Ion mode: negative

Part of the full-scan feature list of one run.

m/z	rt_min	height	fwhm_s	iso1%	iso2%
471.992	10.61	2.2e3	14	-	-
227.017	10.61	1.5e3	15	-	-
1047.459	10.64	4.5e3	30	-	-
222.765	10.64	2.9e3	28	-	-
224.763	10.64	2.6e3	28	-	-
659.062	10.64	2.4e3	18	-	-
656.015	10.64	2.2e3	12	-	-
647.070	10.67	9.5e3	34	-	-
641.053	10.67	5.8e3	30	-	-
435.018	10.67	4.8e3	39	-	-
427.002	10.67	3.7e3	19	-	-
555.149	10.67	3.2e3	21	-	-
531.038	10.67	2.7e3	30	-	-
684.071	10.67	2.3e3	30	-	-
670.992	10.67	2.3e3	37	-	-
417.000	10.67	2.0e3	9	-	-
669.052	10.67	2.0e3	20	-	-
700.045	10.67	1.7e3	28	-	-
715.024	10.67	1.6e3	10	-	-
679.005	10.67	1.6e3	22	-	-
449.974	10.70	2.7e3	37	-	-
715.002	10.70	2.5e3	30	-	-
306.943	10.70	2.4e3	23	-	-
517.013	10.70	1.6e3	21	-	-
943.035	10.73	2.5e3	28	-	-
477.025	10.76	4.0e3	24	-	-
648.074	10.76	1.9e3	27	-	-
288.988	10.76	1.8e3	11	-	-
507.136	10.79	2.7e3	12	-	-
486.982	10.79	2.2e3	34	-	-
921.051	10.83	7.9e3	30	31	-
927.066	10.83	5.2e3	23	29	-
1037.371	10.83	4.0e3	28	-	-
334.994	10.83	3.2e3	22	-	-
914.026	10.83	2.2e3	20	-	-
461.131	10.83	1.6e3	12	-	-
759.064	10.83	1.5e3	14	-	-
664.093	10.83	1.5e3	14	-	-
1155.090	10.83	1.5e3	17	-	-
692.015	10.86	1.4e4	28	-	-
899.067	10.86	1.2e4	14	32	24
670.033	10.86	8.6e3	12	-	-
495.031	10.86	7.2e3	19	-	-
102.518	10.86	7.0e3	21	-	-
898.059	10.86	6.4e3	12	-	-
920.041	10.86	4.6e3	28	-	-
911.094	10.86	4.3e3	28	-	-
435.037	10.86	3.6e3	30	-	-
701.026	10.86	3.2e3	26	-	-
895.200	10.86	2.8e3	10	-	-
583.189	10.86	2.7e3	12	-	-
821.440	10.86	2.7e3	28	-	-
625.089	10.86	2.4e3	12	-	-
1263.390	10.86	1.7e3	9	-	-
853.117	10.86	1.5e3	9	-	-
461.995	10.86	1.5e3	18	-	-
835.229	10.89	2.8e3	16	-	-
725.216	10.89	2.7e3	8	-	-
869.079	10.89	2.3e3	24	-	-
875.096	10.89	2.2e3	28	-	-
143.035	10.89	2.2e3	14	-	-
668.996	10.92	3.1e3	25	-	-
485.972	10.92	2.7e3	37	-	-
492.999	10.92	2.2e3	37	-	-
883.239	10.95	4.1e3	10	-	-
675.013	10.95	3.9e3	12	-	-
295.005	10.95	2.2e3	29	-	-
303.952	10.95	2.1e3	31	-	-
462.962	10.95	2.1e3	25	-	-
341.011	10.95	1.9e3	11	-	-
356.975	10.95	1.7e3	24	-	-
262.994	10.95	1.6e3	23	-	-
508.958	10.95	1.5e3	11	-	-
497.152	10.99	3.7e3	10	-	-
519.134	10.99	3.3e3	9	-	-
408.188	10.99	2.0e3	14	-	-
592.103	10.99	1.7e3	11	-	-
464.958	10.99	1.7e3	24	-	-
446.987	11.02	1.0e4	29	17	66
291.109	11.02	7.3e3	12	-	-
191.020	11.02	4.2e3	16	-	-
441.027	11.02	3.1e3	31	-	-
405.029	11.02	1.9e3	7	-	-
337.114	11.02	1.9e3	12	-	-
651.252	11.06	4.4e3	13	33	-
432.972	11.06	2.2e3	151	-	-
359.096	11.06	1.8e3	10	-	-
511.079	11.06	1.6e3	10	-	-
464.099	11.10	1.9e3	20	-	-
302.924	11.20	1.9e3	206	-	-
399.027	11.30	2.7e3	261	-	-
448.145	11.35	4.9e3	12	20	-
600.128	11.35	2.4e3	12	-	-
444.236	11.35	2.0e3	12	-	-
622.110	11.35	1.9e3	12	-	-
190.079	11.35	1.7e3	12	-	-
490.242	11.35	1.7e3	12	-	-
602.124	11.35	1.6e3	12	-	-
315.073	11.40	2.6e3	15	-	-
528.167	11.40	2.1e3	217	-	-
